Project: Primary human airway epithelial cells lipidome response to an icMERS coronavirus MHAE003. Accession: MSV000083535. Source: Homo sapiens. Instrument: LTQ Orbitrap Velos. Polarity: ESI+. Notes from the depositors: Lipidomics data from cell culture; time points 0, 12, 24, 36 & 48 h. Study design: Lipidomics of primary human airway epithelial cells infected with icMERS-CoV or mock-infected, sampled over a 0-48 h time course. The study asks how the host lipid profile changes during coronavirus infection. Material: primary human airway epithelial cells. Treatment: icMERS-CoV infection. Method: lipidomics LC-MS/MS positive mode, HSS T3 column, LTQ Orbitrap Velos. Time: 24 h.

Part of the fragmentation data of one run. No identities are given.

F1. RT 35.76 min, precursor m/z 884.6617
strong (>30%): 227.2522
medium (5-30%): 227.8681 271.2791 359.4100 867.8754
weak (<5%): 867.1569

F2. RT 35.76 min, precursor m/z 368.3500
strong (>30%): 282.3153 298.3103 310.3102 340.3571
medium (5-30%): 350.3410
weak (<5%): 95.0856 97.1013 99.0802 109.1013 111.1165 112.0759 123.1165 124.1205 130.0865 270.3147 280.3000

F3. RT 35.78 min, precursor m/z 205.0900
strong (>30%): 135.1558 147.1099 149.0127 187.1565
medium (5-30%): 107.1016 108.1451 146.0938 171.0982 177.2244
weak (<5%): 66.9058 162.1811 164.1670 169.8120

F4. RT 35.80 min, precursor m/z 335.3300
strong (>30%): 335.3334
medium (5-30%): 95.0856 97.0649 97.1013 107.0856 109.1012 111.1169 121.1012 123.1168 125.0960 137.1323 139.1115 149.1323 151.1479 165.1636 167.1429 191.1793 317.3207

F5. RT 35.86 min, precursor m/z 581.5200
strong (>30%): 523.6857 525.5074 536.7062 563.6877 564.6679
medium (5-30%): 353.3441 354.4211 493.5862 496.6896 518.7741 521.6326 522.6910 524.7523 526.3983 535.7795 545.8781 546.6494 562.8381

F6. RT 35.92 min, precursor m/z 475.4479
strong (>30%): 363.4204 419.3652
medium (5-30%): 123.1281 137.1777 151.1729 163.0086 165.1758 191.2359 193.2244 349.3992 364.4216 401.4342 403.4794 412.4720 429.4055 456.6684 458.5076 460.5439

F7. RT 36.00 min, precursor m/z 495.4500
strong (>30%): 439.3548 477.5592
medium (5-30%): 437.5018 476.7053
weak (<5%): 301.3507 383.3397 397.4687 410.6520 440.3765 453.4562 459.5524

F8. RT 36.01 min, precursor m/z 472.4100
strong (>30%): 416.3435 427.4852 454.5560 455.4225
medium (5-30%): 204.2152 230.1471 248.2642 346.3970 384.4535 412.4972 415.3817 417.3586
weak (<5%): 218.2344 260.2834 288.3143 353.3825 386.4479 438.6826

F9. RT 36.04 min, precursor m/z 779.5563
strong (>30%): 664.7073 681.7240 719.7267 721.5686 761.6498
medium (5-30%): 638.8307 649.1553 655.6163 659.8223 663.7131 667.7640 685.8109 692.7961 720.7396 743.7500 744.7463 747.5287 762.7194

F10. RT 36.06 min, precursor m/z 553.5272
strong (>30%): 497.4543 535.6672 536.6207
medium (5-30%): 479.5734 493.5405 494.6620 495.5994 496.4427 498.2899 507.6767 509.4915 517.6752 518.6901 521.5647 534.9998
weak (<5%): 169.1537 491.3809 525.7245

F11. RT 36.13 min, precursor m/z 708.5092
strong (>30%): 184.0732 495.2653 551.3283 607.3907
medium (5-30%): 439.2032
weak (<5%): 185.0765 663.4550

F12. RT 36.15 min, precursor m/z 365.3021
strong (>30%): 347.4127
medium (5-30%): 123.1167 137.0779 179.2091 207.2394 267.3209 305.3459
weak (<5%): 127.1588 135.0627 153.1574 155.1592 169.2032 211.2136 335.3798

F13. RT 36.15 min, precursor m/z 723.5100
strong (>30%): 146.9817 184.0735 603.5334 625.5153
medium (5-30%): 94.8789 120.9659 181.0841 247.7555 313.1631 338.2860 411.5070 439.1918 449.2793 557.5631 564.5437

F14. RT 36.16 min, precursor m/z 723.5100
strong (>30%): 625.7670 629.7327 663.4611 705.7357 706.7667
medium (5-30%): 459.6697 591.8281 599.7560 603.7168 610.7664 649.7852 661.8640 664.5906 665.6797 678.7725 679.7509 691.7266 704.7217

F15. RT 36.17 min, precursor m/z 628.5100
strong (>30%): 431.4768 475.5584 517.5779 543.7104 613.6705
medium (5-30%): 487.5276 500.5865 516.6585 542.8182 556.8412 557.7672 573.6511 595.7676 596.8466 599.7631 610.7392 611.7141 614.7622

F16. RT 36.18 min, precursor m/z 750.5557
strong (>30%): 184.0731
medium (5-30%): 123.1163 185.0774 195.0369 227.2004 255.2312 256.2336 495.2658 551.3285 607.3911
weak (<5%): 92.8666 103.9334 146.1716 156.9471 186.0757 353.0229 389.0598 577.5497

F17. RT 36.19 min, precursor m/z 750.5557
strong (>30%): 663.6509 692.6228 732.7712
medium (5-30%): 184.1559 227.2568 390.4636 607.6185 609.7296 626.8714 652.8412 662.7197 664.7230 665.7413 691.8876 705.5781 707.7833 731.6510 733.8851

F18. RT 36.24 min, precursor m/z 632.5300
strong (>30%): 519.5986 520.5574
medium (5-30%): 432.5035 433.5305 434.4914 476.5839 477.5769 518.6236 545.6532 546.6648
weak (<5%): 365.4530 463.5579 475.5403 488.5834 502.5950 517.5785 521.2021 544.7349

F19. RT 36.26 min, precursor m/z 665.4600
strong (>30%): 609.6160
medium (5-30%): 552.5747 553.5460 608.6660 610.2950
weak (<5%): 607.7342

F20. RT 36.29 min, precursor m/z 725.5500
strong (>30%): 629.5217 631.5302
medium (5-30%): 170.1748 399.2091 471.3305 517.3976 542.4906 701.1032 710.2729
weak (<5%): 105.9357 488.0791

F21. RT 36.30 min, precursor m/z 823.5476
strong (>30%): 711.7759 763.8434 764.7559 805.7275
medium (5-30%): 287.2724 638.7773 682.7194 685.1366 693.6769 705.7982 707.4332 734.4916 750.0588 765.8804 780.7260 788.9376 791.9670 806.9578

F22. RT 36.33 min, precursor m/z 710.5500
strong (>30%): 496.2696 497.2719 552.3316 553.3342 609.3968 629.5216
medium (5-30%): 184.0728 440.2066 441.2104 475.3978 495.2682 517.3969 551.3311 608.3943
weak (<5%): 110.0969 182.1682 442.3691 450.7237

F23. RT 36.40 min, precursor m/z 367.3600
strong (>30%): 349.4083
medium (5-30%): 111.1051 123.1278 157.1660 181.1948 241.2710 311.3675
weak (<5%): 95.1106 109.1345 121.1533 125.1017 139.0701 149.1423 153.1514 191.2080 283.2991 339.3832 350.3955

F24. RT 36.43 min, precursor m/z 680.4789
strong (>30%): 620.8757 624.5947 662.8127 663.7664
medium (5-30%): 582.9930 595.6102 604.1185 604.8512 606.7036 617.7832 620.1050 622.7234 623.7880 635.1219 635.8752 645.7255 662.0524 672.1602

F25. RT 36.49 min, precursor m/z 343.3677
strong (>30%): 259.3002 325.4040
medium (5-30%): 240.1904 243.2818 260.2346 287.2859
weak (<5%): 203.2569 255.2712 285.3382 297.1922 300.9390 313.2305

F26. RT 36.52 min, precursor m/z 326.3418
strong (>30%): 326.3414
medium (5-30%): 153.0697 229.1008 233.0359 257.2667 309.0675
weak (<5%): 98.9841 102.0915 152.0611 154.0732 171.0805 215.0699 228.0926 230.1054 256.2635 284.2948 285.2977 310.3197

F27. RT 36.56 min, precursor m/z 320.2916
strong (>30%): 320.2931
weak (<5%): 95.0857 95.1324 109.1015 123.1172 127.8404 164.1175 188.0475 196.1487 212.2081 213.8290 264.2177 265.0896 294.7263 302.2849

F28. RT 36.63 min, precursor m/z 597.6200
strong (>30%): 489.5028 505.4874 579.5693
medium (5-30%): 201.1042 251.1458 301.2523 341.3002 475.4658 487.4658 541.5043
weak (<5%): 233.1426 269.2794 365.3734 485.5403 534.6934 580.6847

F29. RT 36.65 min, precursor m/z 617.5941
strong (>30%): 505.6914 561.7483 572.7125 599.6334 600.5984
medium (5-30%): 449.5288 487.5349 504.8981 540.6696 543.6130 545.6532 557.6684 559.7159 561.0073 572.0037 581.7275 582.6984 601.3395

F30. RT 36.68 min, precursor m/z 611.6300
strong (>30%): 355.0695 356.0700
medium (5-30%): 149.0448 167.0555 221.0838 222.0846 239.0950 281.0504 285.0093 286.0095 299.0617 300.0632 357.0668 400.9872 401.9828 415.0383 416.0343 419.9914

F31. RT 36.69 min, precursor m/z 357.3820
strong (>30%): 184.2050 185.2090 213.2398 272.2942 296.3301
medium (5-30%): 106.9128 135.0810 157.1780 168.1425 212.2359 214.2459 241.2706 263.9566 302.1864 302.3331 339.3818 340.3811 347.7797

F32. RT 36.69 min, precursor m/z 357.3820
strong (>30%): 341.3530
medium (5-30%): 156.1786 284.8300 297.2722 299.8730 304.2590 305.3733 316.7198 324.3186

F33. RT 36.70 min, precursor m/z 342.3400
strong (>30%): 311.2940 342.3367
medium (5-30%): 298.3101
weak (<5%): 270.3154 296.3310 312.3252 324.3253

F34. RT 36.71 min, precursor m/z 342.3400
strong (>30%): 299.2458 325.3214
medium (5-30%): 123.1447 190.1472 200.2522 206.9911 227.2884 237.2040 240.1603 252.2534 258.2484 269.2944 283.2709 300.2907 313.2105 315.2908 322.9712 326.2229

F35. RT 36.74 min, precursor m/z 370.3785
strong (>30%): 352.4284
medium (5-30%): 329.2020 335.4110 353.4131
weak (<5%): 167.1197 323.3893

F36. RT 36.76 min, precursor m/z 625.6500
strong (>30%): 551.6555 565.6701 607.6826 608.7129
medium (5-30%): 315.8592 493.6528 509.6049 513.5402 529.8581 537.7576 552.7188 562.6339 567.7902 569.5447 580.5405 589.7923 593.8519 617.0194

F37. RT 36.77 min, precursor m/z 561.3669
strong (>30%): 475.4180 543.5449
medium (5-30%): 542.8667
weak (<5%): 419.3865 544.5285

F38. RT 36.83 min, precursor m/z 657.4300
strong (>30%): 599.6763 639.7532
medium (5-30%): 537.6603 544.5754 545.6434 555.6323 572.6006 581.4522 597.6329 598.7350 601.0730 601.7440 612.7566 613.5954 621.6753 625.7901 638.7817 640.6274

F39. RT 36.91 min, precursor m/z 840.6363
strong (>30%): 227.2407
medium (5-30%): 227.8526 823.8396
weak (<5%): 271.3256 359.4072 655.8990 781.7716 822.9629

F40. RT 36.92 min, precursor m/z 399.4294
strong (>30%): 255.2377 299.2859
medium (5-30%): 129.1473 199.1629 231.2479 273.2590 301.2949 329.4078 338.3946 340.3508 343.2699 380.6643
weak (<5%): 111.1157 191.2471 205.1196 256.0351 297.3424 300.2037

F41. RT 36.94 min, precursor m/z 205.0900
strong (>30%): 149.1026 177.1825
medium (5-30%): 88.0248 110.8991 121.1317 145.1721 164.0878 177.8146 184.8909
weak (<5%): 60.0170 76.9256 131.0984 171.2099 176.2076 179.9267 189.1109 195.9645

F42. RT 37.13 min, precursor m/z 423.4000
strong (>30%): 140.0944 367.4001 405.4798
medium (5-30%): 363.3295 406.4344
weak (<5%): 108.0685 137.1709 255.2366 350.4317 387.4704

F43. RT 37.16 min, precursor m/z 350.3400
strong (>30%): 98.1130
medium (5-30%): 84.0900 95.1310 112.1387 125.1205 137.1100 168.9303 223.7634 277.2187

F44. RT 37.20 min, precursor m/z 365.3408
strong (>30%): 95.0855 97.1012 109.1012 113.0597 123.1168 127.0753 137.0959 137.1323 151.1479 365.3382
medium (5-30%): 111.1167 123.0803 141.0908 151.1117 155.1065 165.1635 179.1426 347.3307

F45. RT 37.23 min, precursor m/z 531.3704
strong (>30%): 513.5106
medium (5-30%): 475.4899 486.5275
weak (<5%): 471.5602 473.5170 474.8730 485.5770 514.5854

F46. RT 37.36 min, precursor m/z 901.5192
strong (>30%): 575.7930 641.7414 716.8679 788.9734 883.7876
medium (5-30%): 639.8197 642.5005 781.8662 787.9957 790.0011 799.7408 810.8688 816.7755 839.0713 841.6635 842.5848 843.6418 884.8184

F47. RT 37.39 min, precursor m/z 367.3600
strong (>30%): 111.1464 123.1553 125.1669 137.1189 191.2392 311.3683
medium (5-30%): 97.1344 179.2324 184.2003 251.3176 335.3596 348.8630

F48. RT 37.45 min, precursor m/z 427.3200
strong (>30%): 327.3583 371.3811
medium (5-30%): 183.2130 217.1716 267.3263 269.2878 301.3776 315.3182 410.4223
weak (<5%): 129.1288 185.1836 189.2396 221.2646 245.3066 297.3673 325.3750 357.4418 368.6835

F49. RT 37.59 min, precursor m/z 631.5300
strong (>30%): 631.5344
medium (5-30%): 364.2814 518.4039 519.4089
weak (<5%): 98.0965 322.2354 365.2845 390.2975 433.3420 475.4000 476.4052 477.4066 586.4945

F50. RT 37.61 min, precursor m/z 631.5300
strong (>30%): 518.6060 519.6151
medium (5-30%): 586.7264 613.5950
weak (<5%): 477.5452 517.7341 573.7084 575.5367

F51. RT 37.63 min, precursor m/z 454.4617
strong (>30%): 169.1688 437.5267
medium (5-30%): 170.1229 398.4603 408.6847 410.4668 435.8002 438.7386
weak (<5%): 109.0991 368.6708 373.6691 399.3468 413.4973 426.6798

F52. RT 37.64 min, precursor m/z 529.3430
strong (>30%): 473.4098 511.5342
medium (5-30%): 417.4243 455.3713
weak (<5%): 474.3065 510.7031 512.4214

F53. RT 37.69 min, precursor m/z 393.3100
strong (>30%): 365.4384
medium (5-30%): 281.3158 307.3746 310.1723 337.3262 376.4160
weak (<5%): 123.0430 137.0930 253.3032 308.7636

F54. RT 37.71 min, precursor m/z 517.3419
strong (>30%): 461.3752
medium (5-30%): 403.3471 405.3569 459.4612 499.5930
weak (<5%): 347.3328

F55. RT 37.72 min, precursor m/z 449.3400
strong (>30%): 109.0812 123.1405 371.3971 393.4689 417.6630
medium (5-30%): 137.1606 163.2053 179.1197 221.1567 347.3139 390.6707 421.6841

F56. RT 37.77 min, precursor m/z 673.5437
strong (>30%): 476.5776 561.6290
medium (5-30%): 613.7379 614.7570 617.5318 655.7477
weak (<5%): 477.4962 518.5438 557.6274 599.6840 615.6495 628.6184 654.7540

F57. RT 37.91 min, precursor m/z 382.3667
strong (>30%): 382.3717
medium (5-30%): 298.3098 322.3449 323.3311 352.3571 354.3737 364.3571
weak (<5%): 95.0854 97.0286 97.1011 98.0963 109.1012 123.1170 270.3130 282.3156 310.3088 312.3256 340.3535

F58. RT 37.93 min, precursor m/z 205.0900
strong (>30%): 135.0919 149.1370
medium (5-30%): 110.0937 143.1332 149.8275 164.0807

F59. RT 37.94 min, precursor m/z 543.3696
strong (>30%): 487.4400 498.4785 524.6459 525.6027
medium (5-30%): 337.2336 426.6643 431.5217 469.4210 479.5080 483.5272 484.7067 485.4886 486.5957 496.7616 497.5408 507.7021 508.5477 526.5364

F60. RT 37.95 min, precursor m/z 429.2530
strong (>30%): 373.1926 429.2550
weak (<5%): 95.0857 98.9842 109.1013 123.1167 149.0454 208.9527 215.1064 300.3258 317.1299 341.0176 354.3369 355.3405 359.0281 393.3516 411.3616

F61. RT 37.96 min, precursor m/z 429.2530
strong (>30%): 373.2917 411.4978
medium (5-30%): 317.2279 319.0679 341.1445 393.4305
weak (<5%): 215.1873 217.1212 301.3142 303.3531 374.1002 384.4622

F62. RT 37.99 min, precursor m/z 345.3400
strong (>30%): 93.0706 327.3980
medium (5-30%): 75.0249 149.1189 177.2033 201.2313 219.2076 287.2675 289.2501 299.1191
weak (<5%): 135.1584 201.9408 231.1106 275.3162 285.3078 299.9639 303.3176 318.2826

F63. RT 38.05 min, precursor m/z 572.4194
strong (>30%): 485.4922 514.4778 554.7043
medium (5-30%): 459.4906 460.4638 497.6034 498.6537 509.4345 512.6803 515.4802 516.5281 527.6036 536.6334 537.6931 553.6688 555.6146 563.4068
weak (<5%): 538.7470

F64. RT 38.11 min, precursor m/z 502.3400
strong (>30%): 128.0706 149.0596 192.0691 250.1809 446.2910 484.4134 502.3447
medium (5-30%): 106.9114 109.1024 182.1608 218.9963 244.1528 355.7526 398.3460 424.2857 449.2390 489.0582

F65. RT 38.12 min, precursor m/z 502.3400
strong (>30%): 446.5037 484.5428 485.5085
medium (5-30%): 192.2133 404.4878 410.4562 417.3398 438.6998 439.4765 442.5073 443.4320 444.4515 445.5019 467.5466 472.5570
weak (<5%): 345.3759 370.7914 487.5313

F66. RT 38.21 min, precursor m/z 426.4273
strong (>30%): 370.3529
medium (5-30%): 127.0857 144.1585 211.2154 258.2332 369.3784 371.0656
weak (<5%): 155.2027 203.1078 257.3112 314.3590 322.6784 382.4165 394.4503 397.4667

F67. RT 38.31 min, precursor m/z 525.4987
strong (>30%): 469.3608 507.6050
medium (5-30%): 255.2533 423.4993 451.6978 462.7354 465.4658 466.3858 467.5403 470.1748 479.5858 480.6580 483.5287 489.5509 491.7069 493.6953 506.7455 517.0097

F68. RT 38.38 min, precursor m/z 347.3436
strong (>30%): 123.1574 135.0750 149.1516 161.1853 203.1006
medium (5-30%): 107.1413 137.0757 161.9109 163.2109 189.1221 273.3078 287.2877

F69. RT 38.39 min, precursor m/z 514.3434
strong (>30%): 458.4963
medium (5-30%): 402.3826
weak (<5%): 496.7340 497.5575

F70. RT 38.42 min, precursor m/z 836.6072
strong (>30%): 227.2639
medium (5-30%): 777.6741 818.8806 819.8158
weak (<5%): 651.7733 706.6232 734.6692 749.6027 759.7563

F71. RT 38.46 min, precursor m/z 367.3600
strong (>30%): 97.0925 109.1056 111.1461 123.1405 125.1561 149.1538 151.1769 163.2020 167.1827 177.1869 191.1990 311.3548
medium (5-30%): 121.1434 137.1460 153.2013 255.2844 269.3091 350.3737

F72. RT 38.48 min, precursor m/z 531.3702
strong (>30%): 475.4745 486.4855 513.6268
medium (5-30%): 221.2555 405.4447 487.5037 495.7757 499.6081 514.6594
weak (<5%): 151.1615 293.3501 389.4354 419.5081 445.7218 447.7198 484.9120 489.5884 503.7155

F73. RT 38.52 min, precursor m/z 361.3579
strong (>30%): 305.1301 361.3573
medium (5-30%): 249.0672
weak (<5%): 109.1012 135.0803 149.0960

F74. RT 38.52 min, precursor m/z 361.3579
strong (>30%): 305.2076
medium (5-30%): 305.8782
weak (<5%): 149.1609 217.2403 249.1286
